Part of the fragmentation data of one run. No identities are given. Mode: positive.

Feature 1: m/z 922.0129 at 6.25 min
104.1078=12 | 184.0749=6 | 203.0416=4 | 255.2100=3 | 305.1947=3 | 321.1465=3 | 421.2405=6 | 485.2790=5 | 545.2856=5 | 663.2053=3 | 707.3184=3 | 789.9921=5 | 922.0118=100

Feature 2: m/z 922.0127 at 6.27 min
104.1058=9 | 184.0710=12 | 184.1905=4 | 235.0924=5 | 301.1310=5 | 421.2311=12 | 501.3566=4 | 526.3031=4 | 544.3125=5 | 605.2928=4 | 677.9631=4 | 922.0034=100

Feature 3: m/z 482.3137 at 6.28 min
99.0846=4 | 109.1046=7 | 147.1171=4 | 161.1338=6 | 187.1478=5 | 189.1655=5 | 201.1646=5 | 213.1601=6 | 257.2239=6 | 258.2233=5 | 285.2811=8 | 310.3166=4 | 339.2885=11 | 340.2887=5 | 341.2370=6 | 341.3010=100 | 342.3067=19 | 343.3014=4

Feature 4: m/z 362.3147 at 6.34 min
97.1041=5 | 124.0516=3 | 126.0657=9 | 137.1334=4 | 138.0313=4 | 138.0654=13 | 139.0759=10 | 140.0822=4 | 148.0814=4 | 152.0668=3 | 154.0928=3 | 167.9939=3 | 222.1619=4 | 234.0102=4 | 293.3053=6 | 301.1397=4 | 334.3260=4 | 362.3147=100

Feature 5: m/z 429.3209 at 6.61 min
112.9932=3 | 124.1115=3 | 133.1016=5 | 147.1146=4 | 149.1247=3 | 184.0758=4 | 187.1517=4 | 213.1748=3 | 229.1305=3 | 237.1577=3 | 241.0723=3 | 253.1679=3 | 261.1318=7 | 366.2753=3 | 394.3931=3 | 395.3302=3 | 427.3360=6 | 429.3186=100

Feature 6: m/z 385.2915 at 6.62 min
95.0832=6 | 109.0681=9 | 119.0869=6 | 121.1012=8 | 146.1040=7 | 148.1146=6 | 149.1322=6 | 151.0762=5 | 159.1136=6 | 161.1349=13 | 175.1485=5 | 201.1710=6 | 241.1983=6 | 255.2161=8 | 269.1434=7 | 273.0586=6 | 367.3271=5 | 385.2900=100

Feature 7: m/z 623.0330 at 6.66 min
289.9461=7 | 331.9550=13 | 333.9387=6 | 351.9648=9 | 352.9417=6 | 393.9731=20 | 395.9633=5 | 413.9784=15 | 415.9724=15 | 455.9863=21 | 457.9884=8 | 475.9938=24 | 477.9858=40 | 478.9762=7 | 540.0046=97 | 541.0072=17 | 558.0181=34 | 623.0337=100

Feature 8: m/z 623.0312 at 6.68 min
245.9371=6 | 287.9472=5 | 289.9413=7 | 311.9460=6 | 329.9531=7 | 331.9533=12 | 351.9617=11 | 353.9506=6 | 393.9713=26 | 413.9789=16 | 415.9701=19 | 455.9835=21 | 475.9937=16 | 477.9911=37 | 540.0051=100 | 541.0049=13 | 558.0114=30 | 623.0316=98

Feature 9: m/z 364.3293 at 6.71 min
95.0721=2 | 98.9789=2 | 109.1044=4 | 126.0583=3 | 132.0849=2 | 134.9905=2 | 139.0713=14 | 140.0847=2 | 163.0698=2 | 182.0283=2 | 182.1292=3 | 205.1286=2 | 236.0261=2 | 292.2990=2 | 294.2587=3 | 294.3139=10 | 336.3467=2 | 364.3280=100

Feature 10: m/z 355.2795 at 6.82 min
96.9990=7 | 99.0218=10 | 109.1000=6 | 119.0410=5 | 123.0841=6 | 133.1000=5 | 136.0993=6 | 147.0765=10 | 156.0745=6 | 199.1337=6 | 315.2646=6 | 355.2807=100

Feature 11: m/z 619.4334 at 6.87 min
165.0914=16 | 287.9454=5 | 289.9404=7 | 290.9317=5 | 329.9541=8 | 331.9506=9 | 333.9462=6 | 351.9520=7 | 353.9581=5 | 393.9752=19 | 413.9749=16 | 415.9650=14 | 455.9777=17 | 475.9951=22 | 477.9892=38 | 540.0046=100 | 541.0109=7 | 558.0175=27

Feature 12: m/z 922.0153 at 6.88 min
134.9951=7 | 145.0672=4 | 146.9817=9 | 184.0799=8 | 301.0143=4 | 301.1385=17 | 302.1420=6 | 302.2010=4 | 364.3035=5 | 379.0277=4 | 412.9337=4 | 501.3158=6 | 545.2307=4 | 589.1826=4 | 658.6503=5 | 744.2943=5 | 822.8948=5 | 922.0151=100

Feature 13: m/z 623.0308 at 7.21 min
289.9423=7 | 290.9297=6 | 292.9234=6 | 331.9586=9 | 351.9568=15 | 373.9647=6 | 393.9694=18 | 413.9777=10 | 415.9702=16 | 455.9901=14 | 457.9683=7 | 457.9838=6 | 475.9920=23 | 477.9903=42 | 540.0068=100 | 541.0071=11 | 558.0106=27 | 623.0298=78

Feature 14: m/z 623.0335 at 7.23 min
269.9375=6 | 287.9454=6 | 289.9447=9 | 331.9546=13 | 351.9641=9 | 353.9572=6 | 373.9638=7 | 393.9704=20 | 413.9800=19 | 415.9766=14 | 455.9833=21 | 457.9749=9 | 475.9970=23 | 477.9910=42 | 540.0063=100 | 541.0060=12 | 558.0146=32 | 623.0310=79

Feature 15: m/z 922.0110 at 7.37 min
134.0681=5 | 184.0692=19 | 301.1426=6 | 375.2145=12 | 500.3353=5 | 523.3268=6 | 579.5665=6 | 628.5551=8 | 745.9897=7 | 785.5936=5 | 789.9841=6 | 804.5325=5 | 810.6075=5 | 922.0165=100

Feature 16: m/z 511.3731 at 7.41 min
121.0909=5 | 133.0678=7 | 162.0629=5 | 236.8999=5 | 479.3675=5 | 509.3395=5 | 511.3704=100

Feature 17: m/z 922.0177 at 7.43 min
146.9738=6 | 158.9618=8 | 184.0656=11 | 241.0769=6 | 286.9702=5 | 299.2138=5 | 301.1332=10 | 311.2326=5 | 375.2444=7 | 421.2178=5 | 537.2991=5 | 549.1273=5 | 725.5000=6 | 784.5804=9 | 785.6065=9 | 922.0118=100

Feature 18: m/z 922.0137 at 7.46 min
146.9822=4 | 184.0567=10 | 184.0763=10 | 200.9585=4 | 226.9539=4 | 235.8461=4 | 301.1382=7 | 375.2200=4 | 421.2380=8 | 478.3348=5 | 575.3264=4 | 601.5385=4 | 784.5781=8 | 785.5673=4 | 789.9632=5 | 922.0124=100

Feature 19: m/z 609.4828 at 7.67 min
132.0818=6 | 184.0719=16 | 200.0916=4 | 200.9363=8 | 283.2325=6 | 300.2906=5 | 327.2277=100 | 328.2314=9 | 421.2190=4 | 485.2234=5 | 504.3285=5 | 607.3511=5

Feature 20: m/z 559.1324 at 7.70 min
102.0560=6 | 229.1865=5 | 234.9904=5 | 242.0674=9 | 267.0059=5 | 287.0092=10 | 301.0602=9 | 317.8993=5 | 559.1368=100

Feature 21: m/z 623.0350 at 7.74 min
289.9419=9 | 290.9295=6 | 329.9628=7 | 331.9593=15 | 351.9602=12 | 353.9633=7 | 393.9704=28 | 395.9640=6 | 413.9760=21 | 415.9708=20 | 455.9886=20 | 457.9860=6 | 475.9905=23 | 477.9922=41 | 540.0072=100 | 541.0098=17 | 558.0165=36 | 623.0363=89

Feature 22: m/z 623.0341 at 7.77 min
269.9389=7 | 289.9442=9 | 309.9539=7 | 331.9525=14 | 351.9525=8 | 353.9579=8 | 371.9739=6 | 393.9750=26 | 395.9726=8 | 413.9655=13 | 415.9719=26 | 455.9888=24 | 475.9912=23 | 477.9879=48 | 540.0048=100 | 541.0042=16 | 558.0168=36 | 623.0299=75

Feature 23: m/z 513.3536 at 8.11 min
124.9337=5 | 134.9998=10 | 158.9582=8 | 184.8886=8 | 201.1270=5 | 235.9579=5 | 256.2650=6 | 283.2461=5 | 513.3517=100

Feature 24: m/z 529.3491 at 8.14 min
110.0934=4 | 176.0300=4 | 200.9501=11 | 529.3481=100

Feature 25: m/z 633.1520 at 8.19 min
184.0781=3 | 184.8839=2 | 226.9402=2 | 255.3174=2 | 274.0904=2 | 302.8161=2 | 630.4049=3 | 631.3868=5 | 631.4309=2 | 633.1481=100

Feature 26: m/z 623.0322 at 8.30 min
125.9906=8 | 216.9210=8 | 247.9388=8 | 331.9531=11 | 351.9622=15 | 353.9609=8 | 393.9686=25 | 411.9757=8 | 413.9521=12 | 415.9661=16 | 455.9879=26 | 475.9974=25 | 477.9945=40 | 539.8879=8 | 540.0103=100 | 540.9877=11 | 558.0178=28 | 623.0317=79

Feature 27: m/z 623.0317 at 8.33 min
226.9547=7 | 287.9489=8 | 290.9270=8 | 331.9540=19 | 349.9647=7 | 351.9597=9 | 353.9553=7 | 393.9652=27 | 411.9785=7 | 413.9771=15 | 415.9738=13 | 455.9923=22 | 475.9965=24 | 477.9877=31 | 540.0038=98 | 541.0030=13 | 558.0126=35 | 623.0341=100

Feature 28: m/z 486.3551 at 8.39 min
146.9844=6 | 158.9624=5 | 175.0371=5 | 184.8886=4 | 196.9882=4 | 200.9576=5 | 216.9073=7 | 226.9559=6 | 262.1038=16 | 321.1409=7 | 374.1630=7 | 374.2277=56 | 375.2374=15 | 486.3529=100

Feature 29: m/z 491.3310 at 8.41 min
120.9696=5 | 158.9608=5 | 184.0741=7 | 184.8883=6 | 216.9181=7 | 267.0790=9 | 268.0911=4 | 288.9215=4 | 379.2142=40 | 380.2081=15 | 488.3644=4 | 489.3051=4 | 489.3859=5 | 491.3376=100

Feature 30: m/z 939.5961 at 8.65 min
184.0723=1 | 200.9524=1 | 216.9244=1 | 226.9533=2 | 305.9774=1 | 661.4127=1 | 937.5724=1 | 939.5971=100

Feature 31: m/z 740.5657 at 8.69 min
146.9751=2 | 158.9592=3 | 200.9542=10 | 216.9235=8 | 226.9523=7 | 266.9870=3 | 311.2509=3 | 312.2537=2 | 326.7773=2 | 336.9308=2 | 352.9009=3 | 400.8438=3 | 404.8870=2 | 539.3071=2 | 682.4549=2 | 738.5057=4 | 738.5519=9 | 740.5585=100

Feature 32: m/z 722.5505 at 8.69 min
158.9667=8 | 184.0737=54 | 184.8885=9 | 200.9541=12 | 203.0536=8 | 216.9178=10 | 226.9559=7 | 266.2794=14 | 272.2673=7 | 273.2572=7 | 284.2744=13 | 285.2939=17 | 349.0533=8 | 538.4818=7 | 538.5196=20 | 539.5165=22 | 540.5209=12 | 722.5576=100

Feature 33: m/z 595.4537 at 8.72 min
128.9519=6 | 184.8890=9 | 190.9021=6 | 200.9536=21 | 226.9498=4 | 252.8827=5 | 258.9181=4 | 313.1970=7 | 389.8507=4 | 595.4510=100

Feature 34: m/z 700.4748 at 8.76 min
158.9659=13 | 184.0754=26 | 200.9377=14 | 200.9487=16 | 216.9250=14 | 226.9484=60 | 246.1408=10 | 256.1295=9 | 264.2756=15 | 292.1576=10 | 320.1497=26 | 362.9054=8 | 421.2439=9 | 528.3214=16 | 588.3336=13 | 640.4497=21 | 641.4478=17 | 700.4654=100

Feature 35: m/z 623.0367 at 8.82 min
158.9672=8 | 200.9494=9 | 216.9265=13 | 226.9494=10 | 311.9532=11 | 331.9497=10 | 351.9604=17 | 393.9518=19 | 413.9836=16 | 415.9665=12 | 455.9854=30 | 475.9936=20 | 477.9906=34 | 478.9807=13 | 540.0014=100 | 541.0102=15 | 558.0145=24 | 623.0275=86

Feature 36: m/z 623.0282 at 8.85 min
125.9932=12 | 216.9193=16 | 226.9473=21 | 289.9430=11 | 331.9503=23 | 351.9654=16 | 393.9721=24 | 413.9795=15 | 415.9709=20 | 455.9854=14 | 475.9467=10 | 475.9960=26 | 477.9910=37 | 540.0058=100 | 541.0045=10 | 557.9780=10 | 558.0207=29 | 623.0264=76

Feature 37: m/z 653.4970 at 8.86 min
158.9599=11 | 216.9265=4 | 226.9279=5 | 242.8391=5 | 244.9773=5 | 252.8805=5 | 270.9649=5 | 310.7960=4 | 313.1910=5 | 320.8715=4 | 371.2325=12 | 378.9283=5 | 455.1523=4 | 548.8195=4 | 594.4869=5 | 651.5045=6 | 653.4941=100

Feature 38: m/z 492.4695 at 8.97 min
109.0974=4 | 137.0883=3 | 184.8872=12 | 224.2367=22 | 225.2424=3 | 226.8960=3 | 236.2361=100 | 237.2405=17 | 242.8509=3 | 252.2629=4 | 253.2719=3 | 254.2460=12 | 255.2552=5 | 264.2166=3 | 264.2661=23 | 265.2646=5 | 282.2735=6 | 318.7956=3

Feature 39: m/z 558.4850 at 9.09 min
158.9634=23 | 216.8824=14 | 216.9233=26 | 226.9535=34 | 252.2655=9 | 253.2730=8 | 256.2585=14 | 257.2640=8 | 264.2686=48 | 265.2683=40 | 266.2724=9 | 282.2769=49 | 300.2885=32 | 318.2938=18 | 319.3053=9 | 421.2276=21 | 538.5148=11 | 558.4893=100

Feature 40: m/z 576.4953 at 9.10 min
134.9988=6 | 147.1253=3 | 175.0266=3 | 182.8842=3 | 216.8830=3 | 216.9210=4 | 226.9435=4 | 244.9429=3 | 249.9073=3 | 270.9691=3 | 311.2819=3 | 321.1050=3 | 345.1451=3 | 347.7538=3 | 573.5166=3 | 576.4937=100

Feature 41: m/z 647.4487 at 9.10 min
200.9522=21 | 213.0736=10 | 216.9205=12 | 218.9109=7 | 423.1977=8 | 424.1880=6 | 535.3239=17 | 536.3274=8 | 576.4048=11 | 576.4920=74 | 577.5014=69 | 578.4415=9 | 578.5173=40 | 579.4795=14 | 579.5096=13 | 590.4404=7 | 645.4986=12 | 647.4478=100

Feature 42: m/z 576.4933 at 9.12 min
135.0024=6 | 158.9643=3 | 176.0643=2 | 176.9944=2 | 190.9208=2 | 200.9458=3 | 204.0608=2 | 216.9259=2 | 226.9300=2 | 226.9624=3 | 256.9559=2 | 303.7716=3 | 306.0453=2 | 576.4944=100

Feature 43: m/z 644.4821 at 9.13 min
158.9623=5 | 200.9571=4 | 216.9250=13 | 226.9560=7 | 242.8484=5 | 248.8871=5 | 342.2421=6 | 391.2651=5 | 421.2244=6 | 423.0803=5 | 535.3250=6 | 576.4135=14 | 576.4942=100 | 577.4924=42 | 578.4417=7 | 578.4850=11 | 578.5214=9 | 598.4823=6

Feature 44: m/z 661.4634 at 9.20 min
161.0596=3 | 179.0694=4 | 197.0814=5 | 207.0648=9 | 225.0748=52 | 226.0778=6 | 243.0848=4 | 377.1945=6 | 437.2101=4 | 489.3163=8 | 490.3151=4 | 549.3361=15 | 550.3415=7 | 601.4415=17 | 602.4426=5 | 658.5027=5 | 659.5036=4 | 661.4647=100

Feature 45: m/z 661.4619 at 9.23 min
161.0573=4 | 179.0680=7 | 189.0524=6 | 207.0625=11 | 225.0749=65 | 226.0770=11 | 243.0849=5 | 377.1930=8 | 437.2157=7 | 489.3195=14 | 490.3166=4 | 549.3378=21 | 550.3419=5 | 601.4398=19 | 602.4410=7 | 658.4986=11 | 659.5056=8 | 661.4628=100

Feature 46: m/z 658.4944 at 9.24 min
161.0583=13 | 179.0685=11 | 189.0553=10 | 207.0596=15 | 225.0747=100 | 226.0780=10 | 243.0783=7 | 377.1887=16 | 434.2532=11 | 437.2197=9 | 489.3173=21 | 544.3484=10 | 546.3786=19 | 547.3908=8 | 549.3364=21 | 601.4440=20 | 656.4933=7 | 658.4990=58

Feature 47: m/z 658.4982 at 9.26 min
135.0016=8 | 179.0640=8 | 207.0440=11 | 207.0657=15 | 208.0611=7 | 225.0777=100 | 243.0793=12 | 434.2466=11 | 466.2362=7 | 489.3218=9 | 544.3752=7 | 546.3709=30 | 547.3849=14 | 549.3405=23 | 601.4449=28 | 656.4359=10 | 656.4945=8 | 658.5043=94

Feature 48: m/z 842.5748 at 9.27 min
184.0704=17 | 255.1391=8 | 263.9899=7 | 300.1382=10 | 318.1649=26 | 346.1654=31 | 347.1730=7 | 348.1773=7 | 364.1789=12 | 365.1486=9 | 365.1740=10 | 671.4601=6 | 730.4595=7 | 782.5061=7 | 782.5549=9 | 783.5421=8 | 839.6868=7 | 842.5768=100

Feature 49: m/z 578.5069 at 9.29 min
176.0701=8 | 207.1738=5 | 208.8871=7 | 225.0773=7 | 226.9560=5 | 325.1771=6 | 391.3976=7 | 463.2989=22 | 464.2727=11 | 464.3127=16 | 575.4222=22 | 576.4289=19 | 578.5109=100

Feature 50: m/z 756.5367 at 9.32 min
158.9687=6 | 184.0715=11 | 216.9220=10 | 226.9478=19 | 229.1327=8 | 274.1449=10 | 292.1603=6 | 302.1347=12 | 320.1126=11 | 320.1437=26 | 321.1415=6 | 421.2278=5 | 584.3856=10 | 644.4027=11 | 696.4376=7 | 696.5153=19 | 697.5185=6 | 756.5425=100

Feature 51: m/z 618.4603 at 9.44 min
224.9874=3 | 336.9519=2 | 371.9678=3 | 393.9614=4 | 422.2571=3 | 455.9174=2 | 457.9952=4 | 475.9827=5 | 477.9832=9 | 539.9323=4 | 540.0055=20 | 558.0298=6 | 560.5009=100 | 561.3185=3 | 561.5015=40 | 562.5001=5 | 615.5858=2 | 618.4546=3

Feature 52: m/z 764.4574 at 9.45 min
158.9637=100 | 159.9721=6 | 184.0709=33 | 216.9180=5 | 218.9202=4 | 225.1153=8 | 226.9507=88 | 313.1920=3 | 421.1935=3 | 421.2354=5 | 422.2325=6 | 560.3107=4 | 560.3671=3 | 560.4067=5 | 560.4988=46 | 561.4299=8 | 561.5061=17 | 562.4964=4

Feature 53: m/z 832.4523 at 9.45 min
158.9223=2 | 158.9639=50 | 160.9654=2 | 216.9191=3 | 218.9160=2 | 226.9510=100 | 227.9548=5 | 252.8741=1 | 294.9371=7 | 353.9205=1 | 421.2323=1 | 437.1856=1 | 560.4271=2 | 560.5010=18 | 561.4330=2 | 561.4792=5 | 561.5110=6 | 725.9396=1

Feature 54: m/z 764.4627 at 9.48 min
142.9418=6 | 158.9631=100 | 184.0725=46 | 200.9512=5 | 216.9201=23 | 218.9128=11 | 226.9509=89 | 232.9083=6 | 286.9115=7 | 294.9428=5 | 352.8983=6 | 362.8818=5 | 420.8899=6 | 421.2253=14 | 422.2361=7 | 560.3445=7 | 560.5044=44 | 561.4995=20

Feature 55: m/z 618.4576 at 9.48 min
134.9980=7 | 158.9776=7 | 176.0709=9 | 216.9231=15 | 218.9237=9 | 226.9597=10 | 271.7000=7 | 393.9689=15 | 455.9817=10 | 475.9916=11 | 477.9894=14 | 539.9996=47 | 540.9947=7 | 558.0167=17 | 560.3825=10 | 560.4965=100 | 561.4985=28 | 562.5080=9

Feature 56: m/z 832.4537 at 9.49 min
158.9619=43 | 200.9481=8 | 216.9209=8 | 218.9253=6 | 226.8803=7 | 226.9513=100 | 227.9503=6 | 228.9495=5 | 294.9373=12 | 352.9009=7 | 362.9209=6 | 420.8832=7 | 421.2319=5 | 560.4041=5 | 560.4948=16 | 561.5118=8 | 586.5106=4 | 776.6066=4

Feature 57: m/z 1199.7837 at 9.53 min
226.9415=3 | 352.9158=2 | 519.0076=2 | 557.8851=2 | 732.3884=2 | 1195.8359=2 | 1199.7761=100

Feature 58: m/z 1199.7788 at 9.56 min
158.9686=7 | 216.9185=13 | 226.9435=8 | 227.9606=5 | 294.9083=5 | 352.9026=5 | 421.1789=6 | 421.2391=5 | 454.8896=5 | 465.7572=5 | 488.8772=5 | 560.5142=5 | 562.5187=6 | 564.4990=5 | 569.3835=5 | 633.0071=5 | 692.8562=5 | 1199.7853=100

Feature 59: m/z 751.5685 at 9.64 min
158.9582=2 | 184.0641=3 | 213.1449=2 | 216.8836=2 | 216.9222=15 | 218.9205=5 | 226.9483=12 | 274.8804=3 | 286.9068=2 | 342.8690=3 | 344.8498=2 | 362.9156=3 | 410.8644=3 | 422.2248=3 | 469.3154=4 | 470.3108=4 | 562.5157=5 | 751.5663=100

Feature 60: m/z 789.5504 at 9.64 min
184.0699=38 | 189.0952=11 | 216.9206=9 | 226.9491=19 | 233.0700=8 | 251.0849=16 | 279.0856=36 | 297.0957=56 | 298.1001=12 | 617.3914=11 | 677.4261=12 | 678.3945=8 | 729.5256=13 | 730.5128=7 | 786.5181=7 | 786.5747=9 | 787.5753=7 | 789.5508=100

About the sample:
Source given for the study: animalia
Acquired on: maXis
Preparation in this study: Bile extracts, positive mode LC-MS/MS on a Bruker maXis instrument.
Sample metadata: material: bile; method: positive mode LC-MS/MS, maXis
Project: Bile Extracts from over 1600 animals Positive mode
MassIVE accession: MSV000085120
